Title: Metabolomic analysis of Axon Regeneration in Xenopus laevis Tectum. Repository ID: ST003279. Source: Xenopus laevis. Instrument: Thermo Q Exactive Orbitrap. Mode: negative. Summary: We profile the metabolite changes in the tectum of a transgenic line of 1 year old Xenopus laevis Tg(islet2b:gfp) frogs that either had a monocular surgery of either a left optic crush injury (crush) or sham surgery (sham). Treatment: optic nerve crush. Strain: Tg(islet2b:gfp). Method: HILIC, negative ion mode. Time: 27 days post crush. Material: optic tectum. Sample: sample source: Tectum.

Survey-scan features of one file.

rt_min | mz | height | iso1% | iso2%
10.01 | 87.713 | 2.0e3 | - | -
10.01 | 789.407 | 1.6e3 | - | -
10.13 | 105.018 | 3.4e3 | - | -
10.15 | 208.064 | 3.2e4 | - | -
10.15 | 119.034 | 1.5e4 | - | -
10.15 | 128.959 | 1.2e4 | - | -
10.15 | 242.944 | 1.2e4 | - | -
10.15 | 248.961 | 1.2e4 | - | -
10.15 | 134.864 | 1.1e4 | - | -
10.15 | 127.000 | 1.0e4 | - | -
10.15 | 421.227 | 9.8e3 | - | -
10.15 | 164.927 | 8.6e3 | - | -
10.15 | 256.959 | 6.1e3 | - | -
10.15 | 158.990 | 4.8e3 | - | -
10.15 | 310.931 | 2.4e3 | - | -
10.15 | 789.422 | 1.7e3 | - | -
10.17 | 87.714 | 1.5e3 | - | -
10.22 | 87.713 | 1.3e3 | - | -
10.24 | 87.714 | 1.5e3 | - | -
10.25 | 172.087 | 1.3e4 | - | -
10.31 | 208.064 | 1.9e4 | - | -
10.31 | 188.971 | 1.7e4 | - | -
10.31 | 242.944 | 1.1e4 | - | -
10.31 | 248.961 | 1.1e4 | - | -
10.31 | 119.034 | 9.6e3 | - | -
10.31 | 128.959 | 9.2e3 | - | -
10.31 | 127.000 | 8.4e3 | - | -
10.31 | 158.978 | 7.2e3 | - | -
10.31 | 180.899 | 5.5e3 | - | -
10.31 | 316.948 | 5.2e3 | - | -
10.31 | 82.971 | 4.6e3 | - | -
10.32 | 134.864 | 7.3e3 | - | -
10.32 | 332.946 | 1.5e3 | - | -
10.32 | 332.922 | 1.4e3 | - | -
10.32 | 87.715 | 1.4e3 | - | -
10.34 | 87.715 | 1.4e3 | - | -
10.41 | 80.974 | 3.1e4 | - | -
10.41 | 84.950 | 2.2e3 | - | -
10.43 | 188.971 | 1.7e4 | - | -
10.43 | 172.867 | 9.9e3 | - | -
10.43 | 208.934 | 5.9e3 | - | -
10.43 | 179.902 | 1.9e3 | - | -
10.43 | 87.720 | 1.5e3 | - | -
10.43 | 248.887 | 1.3e3 | - | -
10.43 | 326.904 | 1.2e3 | - | -
10.48 | 169.873 | 1.2e3 | - | -
10.48 | 212.979 | 1.2e3 | - | -
10.50 | 80.974 | 3.6e4 | - | -
10.50 | 82.971 | 1.5e4 | - | -
10.50 | 92.006 | 9.8e3 | - | -
10.53 | 789.430 | 1.8e3 | - | -
10.55 | 244.985 | 1.5e3 | - | -
10.57 | 105.018 | 3.4e4 | - | -
10.57 | 208.064 | 1.4e4 | - | -
10.57 | 421.227 | 4.7e3 | - | -
10.57 | 93.007 | 4.5e3 | - | -
10.60 | 87.715 | 2.2e3 | - | -
10.62 | 180.972 | 3.3e3 | - | -
10.64 | 180.972 | 2.4e4 | - | -
10.64 | 208.934 | 9.9e3 | - | -
10.64 | 180.899 | 6.1e3 | - | -
10.64 | 232.915 | 5.3e3 | - | -
10.64 | 166.924 | 4.4e3 | - | -
10.64 | 119.946 | 4.2e3 | - | -
10.64 | 178.942 | 3.8e3 | - | -
10.64 | 310.931 | 3.4e3 | - | -
10.64 | 318.930 | 3.4e3 | - | -
10.64 | 105.959 | 3.0e3 | - | -
10.64 | 324.947 | 3.0e3 | - | -
10.64 | 210.931 | 2.9e3 | - | -
10.64 | 168.836 | 2.8e3 | - | -
10.64 | 262.976 | 2.5e3 | - | -
10.64 | 332.946 | 2.4e3 | - | -
10.64 | 304.914 | 2.4e3 | - | -
10.64 | 172.941 | 1.8e3 | - | -
10.64 | 146.965 | 1.8e3 | - | -
10.64 | 234.912 | 1.6e3 | - | -
10.64 | 114.989 | 1.5e3 | - | -
10.64 | 135.075 | 1.2e3 | - | -
10.69 | 92.006 | 1.8e4 | - | -
10.69 | 119.034 | 1.4e4 | - | -
10.69 | 128.959 | 9.1e3 | - | -
10.69 | 82.953 | 7.8e3 | - | -
10.69 | 218.093 | 4.6e3 | - | -
10.69 | 184.886 | 4.3e3 | - | -
10.69 | 113.988 | 3.4e3 | - | -
10.69 | 137.008 | 2.3e3 | - | -
10.69 | 384.936 | 1.9e3 | - | -
10.69 | 325.185 | 1.6e3 | - | -
10.69 | 87.713 | 1.6e3 | - | -
10.69 | 344.979 | 1.5e3 | - | -
10.71 | 789.402 | 1.6e3 | - | -
10.74 | 242.944 | 1.5e4 | - | -
10.74 | 127.000 | 1.3e4 | - | -
10.76 | 789.424 | 1.5e3 | - | -
10.81 | 180.972 | 1.8e4 | - | -
10.81 | 119.034 | 1.4e4 | - | -
10.81 | 158.990 | 3.3e3 | - | -
10.86 | 421.227 | 1.4e4 | - | -
10.86 | 262.976 | 3.2e3 | - | -
10.88 | 87.713 | 1.4e3 | - | -
10.93 | 789.415 | 1.6e3 | - | -
11.04 | 208.064 | 2.7e4 | - | -
11.04 | 188.971 | 2.3e4 | - | -
11.04 | 180.972 | 2.3e4 | - | -
11.04 | 170.870 | 2.2e4 | - | -
11.04 | 421.227 | 1.2e4 | - | -
11.04 | 105.018 | 1.2e4 | - | -
11.04 | 242.944 | 1.2e4 | - | -
11.04 | 127.000 | 1.2e4 | - | -
11.04 | 119.034 | 1.1e4 | - | -
11.04 | 128.959 | 1.1e4 | - | -
11.04 | 248.961 | 8.4e3 | - | -
11.04 | 158.978 | 6.6e3 | - | -
11.04 | 189.931 | 5.5e3 | - | -
11.04 | 218.093 | 4.2e3 | - | -
11.04 | 87.711 | 2.0e3 | - | -
11.04 | 87.709 | 1.8e3 | - | -
11.11 | 105.018 | 3.7e4 | - | -
11.11 | 80.974 | 2.6e4 | - | -
11.11 | 180.972 | 1.3e4 | - | -
11.11 | 82.971 | 1.0e4 | - | -
11.11 | 102.956 | 6.7e3 | - | -
11.11 | 82.953 | 4.5e3 | - | -
11.16 | 87.714 | 1.6e3 | - | -
11.21 | 87.713 | 1.5e3 | - | -
11.28 | 172.087 | 3.1e4 | - | -
11.28 | 164.835 | 2.8e4 | - | -
11.28 | 174.955 | 2.8e4 | - | -
11.28 | 132.867 | 2.3e4 | - | -
11.28 | 180.972 | 2.1e4 | - | -
11.28 | 82.971 | 2.1e4 | - | -
11.28 | 208.064 | 2.0e4 | - | -
11.28 | 119.034 | 1.8e4 | - | -
11.28 | 92.006 | 1.8e4 | - | -
11.28 | 190.928 | 1.4e4 | - | -
11.28 | 421.227 | 1.3e4 | - | -
11.28 | 134.864 | 1.2e4 | - | -
11.28 | 128.959 | 1.0e4 | - | -
11.28 | 82.953 | 1.0e4 | - | -
11.28 | 127.000 | 8.8e3 | - | -
11.28 | 248.960 | 8.6e3 | - | -
11.28 | 242.944 | 8.3e3 | - | -
11.28 | 218.093 | 6.4e3 | - | -
11.28 | 210.061 | 6.3e3 | - | -
11.28 | 235.084 | 5.1e3 | - | -
11.28 | 158.978 | 3.9e3 | - | -
11.28 | 316.948 | 2.6e3 | - | -
11.28 | 84.950 | 2.6e3 | - | -
11.28 | 196.947 | 2.2e3 | - | -
11.28 | 87.712 | 1.3e3 | - | -
11.39 | 80.974 | 1.6e4 | - | -
11.39 | 789.445 | 1.5e3 | - | -
11.42 | 134.864 | 1.7e4 | - | -
11.42 | 82.971 | 1.5e4 | - | -
11.42 | 102.956 | 1.1e4 | - | -
11.42 | 188.971 | 1.1e4 | - | -
11.42 | 128.958 | 5.6e3 | - | -
11.42 | 94.989 | 4.0e3 | - | -
11.42 | 194.988 | 3.6e3 | - | -
11.42 | 140.985 | 3.1e3 | - | -
11.42 | 92.927 | 3.0e3 | - | -
11.42 | 94.924 | 2.4e3 | - | -
11.42 | 137.008 | 2.2e3 | - | -
11.42 | 221.053 | 1.7e3 | - | -
11.42 | 192.928 | 1.5e3 | - | -
11.42 | 214.135 | 1.4e3 | - | -
11.42 | 236.087 | 1.2e3 | - | -
11.44 | 132.867 | 3.7e4 | - | -
11.44 | 174.955 | 2.9e4 | - | -
11.44 | 190.928 | 2.2e4 | - | -
11.44 | 170.870 | 2.1e4 | - | -
11.44 | 204.944 | 1.8e4 | - | -
11.44 | 180.972 | 1.8e4 | - | -
11.44 | 134.865 | 1.5e4 | - | -
11.44 | 172.867 | 1.3e4 | - | -
11.44 | 119.034 | 1.3e4 | - | -
11.44 | 421.227 | 9.7e3 | - | -
11.44 | 248.961 | 8.9e3 | - | -
11.44 | 180.899 | 8.6e3 | - | -
11.44 | 242.943 | 7.6e3 | - | -
11.44 | 166.832 | 6.2e3 | - | -
11.44 | 186.883 | 6.1e3 | - | -
11.44 | 105.959 | 4.8e3 | - | -
11.44 | 258.916 | 4.7e3 | - | -
11.44 | 170.944 | 4.4e3 | - | -
11.44 | 158.978 | 4.2e3 | - | -
11.44 | 272.932 | 3.6e3 | - | -
11.44 | 218.959 | 3.6e3 | - | -
11.44 | 203.947 | 3.5e3 | - | -
11.44 | 262.976 | 3.5e3 | - | -
11.44 | 256.959 | 3.5e3 | - | -
11.44 | 194.915 | 3.3e3 | - | -
11.44 | 107.993 | 2.8e3 | - | -
11.44 | 202.987 | 2.7e3 | - | -
11.44 | 182.896 | 2.7e3 | - | -
11.44 | 265.148 | 2.7e3 | - | -
11.44 | 172.994 | 1.8e3 | - | -
11.44 | 257.919 | 1.8e3 | - | -
11.44 | 96.959 | 1.4e3 | - | -
11.44 | 168.875 | 1.4e3 | - | -
11.48 | 195.810 | 4.5e3 | - | -
11.49 | 180.972 | 1.8e4 | - | -
11.49 | 82.953 | 1.7e4 | - | -
11.49 | 158.846 | 1.4e4 | - | -
11.49 | 160.843 | 1.4e4 | - | -
11.49 | 208.934 | 6.1e3 | - | -
11.49 | 187.860 | 5.4e3 | - | -
11.49 | 158.990 | 4.3e3 | - | -
11.49 | 179.902 | 3.7e3 | - | -
11.49 | 146.938 | 3.1e3 | - | -
11.49 | 104.953 | 3.1e3 | - | -
11.49 | 119.946 | 3.0e3 | - | -
11.49 | 210.931 | 2.7e3 | - | -
11.49 | 130.956 | 2.6e3 | - | -
11.49 | 232.915 | 2.4e3 | - | -
11.49 | 330.964 | 2.0e3 | - | -
11.49 | 206.944 | 1.6e3 | - | -
11.49 | 789.434 | 1.6e3 | - | -
11.49 | 146.965 | 1.4e3 | - | -
11.49 | 250.884 | 1.2e3 | - | -
11.55 | 158.990 | 4.5e3 | - | -
11.55 | 248.887 | 2.3e3 | - | -
11.55 | 228.994 | 1.3e3 | - | -
11.56 | 170.944 | 5.5e3 | - | -
11.56 | 87.719 | 2.1e3 | - | -
11.56 | 157.871 | 1.8e3 | - | -
11.58 | 87.715 | 1.7e3 | - | -
11.60 | 132.867 | 3.5e4 | - | -
11.61 | 789.469 | 1.8e3 | - | -
11.65 | 134.864 | 3.6e4 | - | -
11.65 | 174.955 | 2.1e4 | - | -
11.65 | 136.862 | 1.7e4 | - | -
11.65 | 161.842 | 9.6e3 | - | -
11.65 | 166.832 | 9.3e3 | - | -
11.65 | 164.927 | 5.6e3 | - | -
11.65 | 242.944 | 5.1e3 | - | -
11.65 | 159.844 | 4.2e3 | - | -
11.65 | 208.934 | 4.0e3 | - | -
11.65 | 171.870 | 2.3e3 | - | -
11.65 | 211.065 | 1.8e3 | - | -
11.67 | 134.865 | 2.5e4 | - | -
11.67 | 180.972 | 1.7e4 | - | -
11.67 | 119.034 | 1.4e4 | - | -
11.67 | 84.950 | 1.4e4 | - | -
11.67 | 92.006 | 1.4e4 | - | -
11.67 | 158.846 | 1.4e4 | - | -
11.67 | 170.870 | 1.1e4 | - | -
11.67 | 128.959 | 1.1e4 | - | -
11.67 | 187.860 | 8.3e3 | - | -
11.67 | 248.961 | 6.2e3 | - | -
11.67 | 93.007 | 6.1e3 | - | -
11.67 | 127.000 | 5.8e3 | - | -
11.67 | 189.931 | 5.5e3 | - | -
11.67 | 189.858 | 5.4e3 | - | -
11.67 | 172.867 | 5.2e3 | - | -
11.67 | 136.861 | 5.2e3 | - | -
11.67 | 204.944 | 5.0e3 | - | -
11.67 | 188.971 | 4.7e3 | - | -
11.67 | 180.899 | 4.5e3 | - | -
11.67 | 104.953 | 4.3e3 | - | -
11.67 | 107.993 | 3.9e3 | - | -
11.67 | 170.833 | 3.5e3 | - | -
11.67 | 194.988 | 3.3e3 | - | -
11.67 | 168.835 | 3.1e3 | - | -
11.70 | 160.842 | 2.8e4 | - | -
11.75 | 82.953 | 2.3e4 | - | -
11.75 | 193.815 | 6.8e3 | - | -
11.75 | 155.873 | 4.9e3 | - | -
11.75 | 157.872 | 2.0e3 | - | -
11.81 | 789.421 | 2.0e3 | - | -
11.81 | 110.999 | 2.0e3 | - | -
11.81 | 118.004 | 1.6e3 | - | -
11.82 | 105.018 | 3.5e4 | - | -
11.82 | 82.971 | 1.1e4 | - | -
11.82 | 92.006 | 6.6e3 | - | -
11.82 | 128.958 | 5.7e3 | - | -
11.82 | 153.991 | 2.1e3 | - | -
11.84 | 134.894 | 5.1e3 | - | -
11.88 | 134.864 | 3.5e4 | - | -
11.88 | 257.819 | 2.8e4 | - | -
11.88 | 255.822 | 2.7e4 | - | -
11.88 | 201.802 | 2.5e4 | - | -
11.88 | 158.846 | 1.8e4 | - | -
11.88 | 193.815 | 1.1e4 | - | -
11.88 | 259.816 | 9.0e3 | - | -
11.88 | 87.715 | 1.6e3 | - | -
11.88 | 211.064 | 1.5e3 | - | -
11.89 | 208.934 | 6.1e3 | - | -
11.89 | 135.970 | 3.9e3 | - | -
11.89 | 240.005 | 1.7e3 | - | -
11.89 | 87.715 | 1.3e3 | - | -
11.89 | 177.844 | 1.3e3 | - | -
11.91 | 286.081 | 8.9e3 | 18 | -
11.91 | 190.894 | 4.8e3 | - | -
11.91 | 294.982 | 1.5e3 | - | -
11.93 | 82.971 | 3.2e4 | - | -
11.93 | 92.927 | 1.6e4 | - | -
11.93 | 107.993 | 1.4e4 | - | -
11.93 | 158.990 | 9.1e3 | - | -
11.93 | 94.924 | 9.0e3 | - | -
11.93 | 221.852 | 8.9e3 | - | -
11.93 | 188.897 | 7.9e3 | - | -
11.93 | 167.931 | 7.3e3 | - | -
11.93 | 159.844 | 7.1e3 | - | -
11.93 | 140.912 | 6.6e3 | - | -
11.93 | 381.161 | 6.2e3 | - | -
11.93 | 148.007 | 5.8e3 | - | -
11.93 | 256.920 | 5.0e3 | - | -
11.93 | 212.979 | 4.9e3 | - | -
11.93 | 130.956 | 4.5e3 | - | -
11.93 | 344.979 | 4.3e3 | - | -
11.93 | 105.959 | 4.2e3 | - | -
11.93 | 244.985 | 3.9e3 | - | -
11.93 | 210.931 | 3.1e3 | - | -
11.93 | 150.941 | 3.0e3 | - | -
11.93 | 238.932 | 2.7e3 | - | -
11.93 | 223.849 | 2.4e3 | - | -
11.93 | 172.941 | 2.2e3 | - | -
11.93 | 182.022 | 2.1e3 | - | -
11.93 | 236.096 | 1.9e3 | - | -
11.93 | 383.158 | 1.9e3 | - | -
11.93 | 166.915 | 1.9e3 | - | -
11.93 | 150.886 | 1.9e3 | - | -
11.93 | 116.927 | 1.7e3 | - | -
11.93 | 178.977 | 1.6e3 | - | -
11.93 | 121.943 | 1.5e3 | - | -
11.93 | 91.876 | 1.4e3 | - | -
11.93 | 228.903 | 1.3e3 | - | -
11.95 | 190.928 | 3.2e4 | - | -
11.95 | 136.862 | 2.6e4 | - | -
11.95 | 161.842 | 2.1e4 | - | -
11.95 | 128.959 | 1.6e4 | - | -
11.95 | 136.861 | 1.3e4 | - | -
11.95 | 219.855 | 8.9e3 | - | -
11.95 | 119.034 | 8.4e3 | - | -
11.95 | 189.931 | 6.9e3 | - | -
11.95 | 164.927 | 4.7e3 | - | -
11.95 | 138.859 | 4.5e3 | - | -
11.95 | 316.948 | 4.5e3 | - | -
11.95 | 113.988 | 4.4e3 | - | -
11.95 | 170.944 | 4.3e3 | - | -
11.95 | 169.873 | 4.0e3 | - | -
11.95 | 194.988 | 3.9e3 | - | -
11.95 | 262.976 | 3.6e3 | - | -
11.95 | 196.947 | 2.9e3 | - | -
11.95 | 206.013 | 2.3e3 | - | -
11.95 | 140.985 | 2.2e3 | - | -
11.95 | 118.930 | 2.2e3 | - | -
11.95 | 222.080 | 2.1e3 | - | -
11.95 | 126.935 | 2.0e3 | - | -
11.95 | 162.902 | 1.8e3 | - | -
11.95 | 224.803 | 1.4e3 | - | -
11.96 | 87.715 | 1.7e3 | - | -
11.96 | 92.007 | 1.7e3 | - | -
11.98 | 87.717 | 1.9e3 | - | -
11.98 | 789.445 | 1.9e3 | - | -
12.00 | 330.964 | 2.5e3 | - | -
12.00 | 257.919 | 1.9e3 | - | -
12.00 | 204.791 | 1.9e3 | - | -
12.02 | 92.006 | 2.6e4 | - | -
12.02 | 82.971 | 2.5e4 | - | -
12.02 | 102.956 | 1.6e4 | - | -
12.02 | 93.007 | 9.6e3 | - | -
12.02 | 94.989 | 7.7e3 | - | -
12.02 | 91.004 | 6.2e3 | - | -
12.02 | 191.855 | 5.4e3 | - | -
12.02 | 104.953 | 4.9e3 | - | -
12.02 | 185.865 | 4.3e3 | - | -
12.02 | 129.975 | 4.3e3 | - | -
12.02 | 137.008 | 4.0e3 | - | -
12.02 | 307.961 | 2.8e3 | - | -
12.02 | 88.003 | 2.4e3 | - | -
12.02 | 89.023 | 2.1e3 | - | -
12.02 | 91.026 | 2.0e3 | - | -
12.02 | 181.899 | 1.9e3 | - | -
12.02 | 208.826 | 1.8e3 | - | -
12.02 | 210.824 | 1.8e3 | - | -
12.02 | 90.979 | 1.7e3 | - | -
12.02 | 191.930 | 1.5e3 | - | -
12.02 | 87.718 | 1.3e3 | - | -
12.03 | 166.832 | 2.3e4 | - | -
12.03 | 210.061 | 2.3e4 | - | -
12.03 | 180.972 | 1.8e4 | - | -
12.03 | 128.959 | 1.6e4 | - | -
12.03 | 255.822 | 1.6e4 | - | -
12.03 | 184.886 | 1.1e4 | - | -
12.03 | 248.961 | 1.0e4 | - | -
12.03 | 286.081 | 1.0e4 | - | -
12.03 | 127.000 | 9.4e3 | - | -
12.03 | 155.873 | 9.0e3 | - | -
12.03 | 209.068 | 7.3e3 | - | -
12.03 | 148.007 | 6.4e3 | - | -
12.03 | 200.119 | 6.2e3 | - | -
12.03 | 135.970 | 5.6e3 | - | -
12.03 | 186.103 | 5.5e3 | 19 | -
12.03 | 214.135 | 5.4e3 | - | -
12.03 | 196.811 | 4.2e3 | - | -
12.03 | 119.946 | 4.2e3 | - | -
12.03 | 157.872 | 3.9e3 | - | -
